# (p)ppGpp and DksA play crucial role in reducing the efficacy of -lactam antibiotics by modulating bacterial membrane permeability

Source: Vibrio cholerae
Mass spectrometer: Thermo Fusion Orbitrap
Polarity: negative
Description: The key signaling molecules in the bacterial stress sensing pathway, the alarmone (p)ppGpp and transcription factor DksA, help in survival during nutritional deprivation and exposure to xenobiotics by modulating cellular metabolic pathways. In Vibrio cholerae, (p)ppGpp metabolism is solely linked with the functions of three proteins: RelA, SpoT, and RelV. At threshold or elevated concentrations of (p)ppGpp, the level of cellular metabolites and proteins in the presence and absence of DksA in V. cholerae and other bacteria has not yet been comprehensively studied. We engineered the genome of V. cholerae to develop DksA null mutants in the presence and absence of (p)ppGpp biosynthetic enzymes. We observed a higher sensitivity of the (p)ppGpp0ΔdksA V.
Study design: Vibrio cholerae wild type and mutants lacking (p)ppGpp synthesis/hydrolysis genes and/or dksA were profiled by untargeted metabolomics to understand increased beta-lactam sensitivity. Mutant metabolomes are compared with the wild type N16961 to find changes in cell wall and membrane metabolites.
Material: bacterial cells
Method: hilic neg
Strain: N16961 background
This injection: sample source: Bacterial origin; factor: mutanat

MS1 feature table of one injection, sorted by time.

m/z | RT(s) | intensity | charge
208.0477 | 235 | 1.0e4 | -
321.9044 | 235 | 9.6e3 | -
309.9336 | 235 | 9.6e3 | -
391.0212 | 235 | 8.9e3 | -
447.7699 | 235 | 8.8e3 | -
213.8798 | 235 | 8.8e3 | -
707.5416 | 235 | 8.3e3 | -
301.9363 | 235 | 6.5e3 | -
326.7519 | 235 | 5.8e3 | -
693.5648 | 235 | 5.2e3 | -
710.7258 | 235 | 5.1e3 | -
216.9078 | 235 | 4.9e3 | -
359.1251 | 237 | 2.7e4 | 1
164.8393 | 237 | 1.8e4 | -
191.1077 | 237 | 1.7e4 | -
182.0319 | 237 | 1.0e4 | -
304.0633 | 237 | 9.7e3 | -
213.0378 | 237 | 7.3e3 | -
130.0508 | 237 | 7.0e3 | -
192.0336 | 237 | 5.9e3 | -
557.6790 | 237 | 5.7e3 | -
615.6377 | 237 | 4.8e3 | -
100.9334 | 237 | 4.6e3 | -
302.0663 | 239 | 2.6e4 | -
341.0272 | 239 | 1.6e4 | -
326.1879 | 239 | 9.0e3 | -
244.9824 | 239 | 5.2e3 | -
139.0229 | 241 | 3.1e4 | -
357.0012 | 241 | 3.0e4 | -
358.9984 | 241 | 1.2e4 | -
274.1410 | 241 | 1.2e4 | -
141.0920 | 241 | 9.5e3 | -
154.9655 | 241 | 9.0e3 | -
381.0458 | 241 | 8.6e3 | -
154.0369 | 241 | 7.1e3 | -
209.8535 | 241 | 6.9e3 | -
430.9337 | 241 | 6.8e3 | -
200.1737 | 241 | 6.6e3 | -
348.9254 | 241 | 6.5e3 | -
340.0224 | 241 | 6.4e3 | -
168.8320 | 241 | 5.5e3 | -
367.0301 | 241 | 5.5e3 | -
258.8191 | 241 | 5.2e3 | -
211.0014 | 243 | 1.4e4 | -
319.0453 | 243 | 1.3e4 | -
248.9734 | 243 | 1.0e4 | -
364.7731 | 243 | 7.2e3 | -
108.0215 | 243 | 7.1e3 | -
366.7704 | 243 | 7.0e3 | -
256.8222 | 243 | 5.7e3 | -
284.0656 | 243 | 5.6e3 | -
250.8221 | 243 | 4.6e3 | -
250.1451 | 244 | 1.9e4 | -
162.9398 | 244 | 1.4e4 | -
283.7862 | 244 | 1.0e4 | -
168.8575 | 244 | 9.2e3 | -
151.0260 | 244 | 7.7e3 | -
374.8019 | 244 | 7.4e3 | -
85.0041 | 244 | 5.5e3 | -
159.0661 | 244 | 5.5e3 | -
167.8366 | 244 | 5.2e3 | -
406.6296 | 246 | 3.7e4 | -
242.9855 | 246 | 1.6e4 | -
359.7160 | 246 | 1.5e4 | -
990.1060 | 246 | 1.0e4 | -
166.8365 | 246 | 9.2e3 | -
157.9081 | 246 | 8.6e3 | -
270.0581 | 246 | 8.4e3 | -
234.9992 | 246 | 7.8e3 | -
114.9339 | 246 | 7.2e3 | -
976.1292 | 246 | 6.9e3 | -
118.9693 | 246 | 6.8e3 | -
271.0518 | 248 | 3.1e4 | -
558.4894 | 248 | 2.3e4 | -
296.0737 | 248 | 2.0e4 | -
250.9732 | 248 | 1.8e4 | -
117.9285 | 248 | 1.7e4 | -
266.7961 | 248 | 1.4e4 | -
130.9573 | 248 | 1.3e4 | -
186.8284 | 248 | 1.3e4 | -
182.9300 | 248 | 1.2e4 | -
453.1266 | 248 | 9.0e3 | -
433.6485 | 248 | 7.8e3 | -
310.8982 | 248 | 7.8e3 | -
277.9922 | 248 | 6.9e3 | -
120.9287 | 248 | 6.8e3 | -
536.5241 | 248 | 5.6e3 | -
493.6046 | 248 | 5.4e3 | -
374.6816 | 248 | 5.4e3 | -
252.9704 | 248 | 5.3e3 | -
488.5516 | 248 | 4.9e3 | -
120.9276 | 250 | 2.9e4 | -
93.0456 | 250 | 1.9e4 | -
262.7590 | 250 | 1.5e4 | -
327.0948 | 250 | 1.3e4 | -
276.8248 | 250 | 1.2e4 | -
290.8405 | 250 | 1.1e4 | -
342.7258 | 250 | 1.1e4 | -
674.4069 | 250 | 1.1e4 | -
278.8221 | 250 | 1.1e4 | -
143.0461 | 250 | 1.0e4 | -
292.8378 | 250 | 9.9e3 | -
219.8455 | 250 | 9.2e3 | -
507.5813 | 250 | 8.8e3 | -
509.5785 | 250 | 8.6e3 | -
248.1739 | 250 | 8.2e3 | -
286.8537 | 250 | 8.1e3 | -
780.2873 | 250 | 8.1e3 | -
376.7993 | 250 | 6.5e3 | -
302.8669 | 250 | 6.5e3 | -
356.7416 | 250 | 6.1e3 | -
324.9138 | 250 | 5.8e3 | -
95.0249 | 250 | 5.8e3 | -
491.6072 | 250 | 4.8e3 | -
838.2460 | 250 | 4.6e3 | -
119.9468 | 251 | 5.0e4 | -
182.8345 | 251 | 4.8e4 | -
274.0934 | 251 | 4.3e4 | -
162.8422 | 251 | 3.9e4 | -
408.6269 | 251 | 3.4e4 | -
164.8394 | 251 | 3.4e4 | -
233.0780 | 251 | 2.8e4 | -
281.0362 | 251 | 2.6e4 | -
112.8969 | 251 | 2.1e4 | -
155.9110 | 251 | 1.3e4 | -
180.0527 | 251 | 1.1e4 | -
702.3602 | 251 | 1.0e4 | -
672.4101 | 251 | 8.7e3 | -
208.9346 | 251 | 6.6e3 | -
221.8425 | 251 | 6.2e3 | -
431.6515 | 251 | 6.0e3 | -
270.7906 | 251 | 5.9e3 | -
357.2145 | 251 | 5.9e3 | -
450.7320 | 251 | 5.5e3 | -
223.0289 | 251 | 5.1e3 | -
146.9658 | 253 | 2.8e4 | -
466.5851 | 253 | 2.0e4 | -
302.0996 | 253 | 1.5e4 | -
189.8614 | 253 | 7.8e3 | -
352.7547 | 253 | 7.2e3 | -
470.5801 | 253 | 7.0e3 | -
190.0370 | 253 | 6.6e3 | -
145.9496 | 253 | 6.6e3 | -
274.8667 | 253 | 5.5e3 | -
284.8953 | 253 | 5.1e3 | -
581.5139 | 253 | 5.0e3 | -
305.0742 | 253 | 4.9e3 | -
185.0220 | 255 | 2.5e4 | -
102.9567 | 255 | 2.4e4 | -
268.7932 | 255 | 1.5e4 | -
166.8347 | 255 | 1.1e4 | -
285.7834 | 255 | 1.0e4 | -
343.1988 | 255 | 8.8e3 | -
173.0042 | 255 | 8.0e3 | -
280.8118 | 255 | 7.4e3 | -
314.8850 | 255 | 7.3e3 | -
500.6594 | 255 | 6.9e3 | -
522.5471 | 255 | 6.6e3 | -
262.0182 | 255 | 6.5e3 | -
620.4427 | 255 | 6.1e3 | -
657.4441 | 255 | 6.1e3 | -
124.0402 | 255 | 5.7e3 | -
719.4872 | 255 | 5.4e3 | -
567.5373 | 255 | 5.2e3 | -
219.1755 | 255 | 4.7e3 | -
252.8193 | 255 | 4.7e3 | -
244.0657 | 257 | 1.6e4 | -
121.9439 | 257 | 1.5e4 | -
634.4195 | 257 | 1.1e4 | -
306.0581 | 257 | 1.1e4 | -
357.7189 | 257 | 1.0e4 | -
427.9174 | 257 | 9.4e3 | -
312.7338 | 257 | 7.1e3 | -
167.8775 | 257 | 6.7e3 | -
511.5759 | 257 | 6.5e3 | -
636.4167 | 257 | 6.0e3 | -
178.9429 | 257 | 5.3e3 | -
287.7808 | 257 | 5.2e3 | -
350.7965 | 257 | 4.9e3 | -
116.0352 | 258 | 4.0e4 | -
259.8163 | 258 | 2.5e4 | -
74.0246 | 258 | 2.2e4 | -
240.7933 | 258 | 1.9e4 | -
288.0840 | 258 | 1.4e4 | -
166.8605 | 258 | 1.0e4 | -
544.5126 | 258 | 9.7e3 | -
425.9204 | 258 | 9.2e3 | -
340.7287 | 258 | 7.2e3 | -
384.8308 | 258 | 6.8e3 | -
359.1939 | 258 | 6.0e3 | -
202.8921 | 258 | 5.5e3 | -
187.8609 | 258 | 5.2e3 | -
219.9785 | 260 | 2.0e4 | -
320.7175 | 260 | 1.3e4 | -
204.0045 | 260 | 1.3e4 | -
986.1112 | 260 | 1.1e4 | -
312.1722 | 260 | 1.0e4 | -
288.1567 | 260 | 9.3e3 | -
412.6215 | 260 | 8.9e3 | -
231.0236 | 260 | 8.2e3 | -
246.9975 | 260 | 7.7e3 | -
298.7520 | 260 | 7.3e3 | -
416.8475 | 260 | 6.5e3 | -
213.1497 | 260 | 5.5e3 | -
188.9717 | 260 | 5.4e3 | -
187.0724 | 262 | 2.4e4 | -
616.4481 | 262 | 1.4e4 | -
988.1086 | 262 | 1.3e4 | -
153.0304 | 262 | 1.2e4 | -
104.9537 | 262 | 9.9e3 | -
343.7420 | 262 | 9.1e3 | -
583.5112 | 262 | 6.6e3 | -
342.9998 | 262 | 5.3e3 | -
350.7575 | 262 | 4.9e3 | -
300.8693 | 264 | 1.3e4 | -
686.3865 | 264 | 1.1e4 | -
710.3492 | 264 | 9.9e3 | -
972.1345 | 264 | 8.5e3 | -
346.9283 | 264 | 7.8e3 | -
552.4976 | 264 | 7.8e3 | -
970.1373 | 264 | 7.3e3 | -
344.7232 | 264 | 6.9e3 | -
468.2475 | 264 | 5.6e3 | -
505.5840 | 264 | 5.3e3 | -
565.5401 | 264 | 5.3e3 | -
546.5103 | 264 | 5.2e3 | -
110.8999 | 266 | 2.7e4 | -
554.4948 | 266 | 1.9e4 | -
361.7134 | 266 | 8.8e3 | -
282.8089 | 266 | 8.5e3 | -
316.9951 | 266 | 7.4e3 | -
314.7310 | 266 | 7.0e3 | -
112.0232 | 266 | 6.6e3 | -
253.8270 | 266 | 6.3e3 | -
526.5414 | 266 | 5.6e3 | -
118.9267 | 266 | 4.7e3 | -
105.0191 | 267 | 5.1e4 | -
484.5568 | 267 | 2.7e4 | -
538.5206 | 267 | 1.8e4 | -
157.0142 | 267 | 1.5e4 | -
478.5650 | 267 | 1.4e4 | -
96.9219 | 267 | 1.3e4 | -
618.4452 | 267 | 1.2e4 | -
300.7490 | 267 | 1.2e4 | -
294.1793 | 267 | 1.1e4 | -
598.4772 | 267 | 1.0e4 | -
762.3166 | 267 | 9.6e3 | -
392.1830 | 267 | 8.0e3 | -
388.6582 | 267 | 7.3e3 | -
263.8897 | 267 | 7.0e3 | -
600.4745 | 267 | 6.9e3 | -
974.1320 | 267 | 6.4e3 | -
127.0148 | 267 | 5.8e3 | -
298.7569 | 267 | 4.9e3 | -
242.2208 | 267 | 4.9e3 | -
556.4920 | 269 | 2.9e4 | -
540.5178 | 269 | 2.4e4 | -
614.4507 | 269 | 1.7e4 | -
394.6501 | 269 | 1.2e4 | -
464.0150 | 269 | 1.2e4 | -
612.4536 | 269 | 1.1e4 | -
417.1014 | 269 | 1.0e4 | -
234.1582 | 269 | 8.4e3 | -
380.8894 | 269 | 7.7e3 | -
784.2818 | 269 | 5.8e3 | -
562.4841 | 269 | 5.7e3 | -
746.3435 | 269 | 4.9e3 | -
238.0044 | 271 | 3.5e4 | -
359.1251 | 271 | 2.6e4 | -
248.0332 | 271 | 2.2e4 | -
262.0489 | 271 | 2.1e4 | -
318.1672 | 271 | 6.8e3 | -
80.9166 | 271 | 5.3e3 | -
293.0032 | 271 | 5.2e3 | -
341.7448 | 271 | 4.9e3 | -
398.1306 | 273 | 1.2e4 | -
72.0089 | 273 | 6.0e3 | -
536.5238 | 273 | 4.7e3 | -
112.8959 | 274 | 5.3e4 | -
184.8314 | 274 | 5.1e4 | -
354.1057 | 274 | 4.5e4 | 1
482.5595 | 274 | 4.3e4 | -
150.0420 | 274 | 4.1e4 | -
480.5622 | 274 | 3.9e4 | -
217.1194 | 274 | 3.5e4 | 1
232.0827 | 274 | 3.2e4 | -
134.8647 | 274 | 2.4e4 | -
390.6553 | 274 | 2.3e4 | -
630.4248 | 274 | 2.1e4 | -
392.6527 | 274 | 2.1e4 | -
166.8351 | 274 | 2.0e4 | -
632.4220 | 274 | 2.0e4 | -
404.6324 | 274 | 1.8e4 | -
690.3807 | 274 | 1.8e4 | -
706.3547 | 274 | 1.8e4 | -
165.0225 | 274 | 1.7e4 | -
542.5153 | 274 | 1.7e4 | -
708.3521 | 274 | 1.7e4 | -
468.5825 | 274 | 1.6e4 | -
486.5541 | 274 | 1.6e4 | -
692.3779 | 274 | 1.6e4 | -
329.1527 | 274 | 1.5e4 | -
229.0831 | 274 | 1.5e4 | -
560.4868 | 274 | 1.5e4 | -
144.8696 | 274 | 1.4e4 | -
764.3136 | 274 | 1.2e4 | -
132.0301 | 274 | 1.2e4 | -
227.9606 | 274 | 1.1e4 | -
136.8630 | 274 | 1.1e4 | -
524.5441 | 274 | 9.8e3 | -
338.6890 | 274 | 9.4e3 | -
146.8666 | 274 | 9.4e3 | -
676.4044 | 274 | 9.3e3 | -
778.2901 | 274 | 8.9e3 | -
462.5910 | 274 | 8.6e3 | -
782.2846 | 274 | 8.5e3 | -
766.3108 | 274 | 8.4e3 | -
302.7462 | 274 | 8.3e3 | -
167.8366 | 274 | 8.3e3 | -
694.3754 | 274 | 8.2e3 | -
450.6114 | 274 | 7.8e3 | -
336.0952 | 274 | 7.8e3 | -
324.0943 | 274 | 7.3e3 | -
992.1030 | 274 | 6.9e3 | -
750.3366 | 274 | 6.9e3 | -
670.4136 | 274 | 6.2e3 | -
602.4721 | 274 | 5.4e3 | -
100.9334 | 274 | 4.6e3 | -
376.6788 | 274 | 4.6e3 | -
260.7615 | 276 | 4.8e4 | -
316.7230 | 276 | 4.5e4 | -
318.7202 | 276 | 3.7e4 | -
349.1254 | 276 | 3.6e4 | -
336.6916 | 276 | 3.3e4 | -
201.9679 | 276 | 3.2e4 | -
314.7260 | 276 | 2.6e4 | -
242.7903 | 276 | 2.4e4 | -
410.6242 | 276 | 2.0e4 | -
688.3835 | 276 | 1.7e4 | -
704.3574 | 276 | 1.7e4 | -
185.9939 | 276 | 1.5e4 | -
244.7875 | 276 | 1.4e4 | -
628.4275 | 276 | 1.1e4 | -
466.0121 | 276 | 9.4e3 | -
748.3398 | 276 | 5.9e3 | -
968.1404 | 276 | 5.6e3 | -
285.2712 | 276 | 5.5e3 | -
329.9921 | 276 | 5.1e3 | -
256.8220 | 276 | 4.9e3 | -
147.0450 | 278 | 3.5e4 | -
464.5877 | 278 | 1.8e4 | -
300.0090 | 278 | 9.8e3 | -
257.0566 | 278 | 7.5e3 | -
502.6566 | 278 | 7.1e3 | -
984.1144 | 278 | 6.9e3 | -
240.0015 | 280 | 1.1e4 | -
222.0304 | 280 | 1.0e4 | -
244.1304 | 280 | 9.9e3 | -
140.9860 | 280 | 8.8e3 | -
338.0187 | 280 | 7.7e3 | -
474.2220 | 280 | 4.7e3 | -
280.1040 | 282 | 4.5e4 | 1
266.0883 | 282 | 3.2e4 | -
173.0818 | 282 | 2.5e4 | -
144.0453 | 282 | 1.9e4 | -
206.0170 | 282 | 1.2e4 | -
351.1776 | 282 | 1.0e4 | -
326.1099 | 282 | 8.6e3 | -
302.0070 | 282 | 8.4e3 | -
362.8981 | 282 | 7.9e3 | -
358.1986 | 282 | 7.7e3 | -
100.0402 | 282 | 6.6e3 | -
131.0842 | 282 | 6.0e3 | -
228.0644 | 283 | 4.2e4 | -
204.0199 | 283 | 3.6e4 | -
214.0488 | 283 | 3.2e4 | -
135.0297 | 283 | 2.2e4 | -
103.0035 | 283 | 2.1e4 | -
212.0905 | 283 | 8.6e3 | -
310.1511 | 283 | 8.5e3 | -
364.8953 | 283 | 8.0e3 | -
341.0272 | 283 | 6.7e3 | -
102.0276 | 283 | 4.9e3 | -
288.9657 | 283 | 4.6e3 | -
357.0012 | 285 | 2.3e4 | -
188.0459 | 285 | 1.0e4 | -
358.9984 | 285 | 8.8e3 | -
198.0748 | 285 | 6.6e3 | -
113.0243 | 287 | 3.9e4 | -
579.8121 | 287 | 2.0e4 | -
450.0073 | 287 | 1.2e4 | -
149.0454 | 287 | 9.7e3 | -
225.0617 | 287 | 9.1e3 | -
673.7475 | 287 | 8.0e3 | -
260.9805 | 287 | 5.7e3 | -
505.8795 | 289 | 4.4e4 | -
503.8824 | 289 | 4.2e4 | -
431.9469 | 289 | 3.0e4 | -
242.0519 | 289 | 2.9e4 | -
615.7890 | 289 | 2.2e4 | -
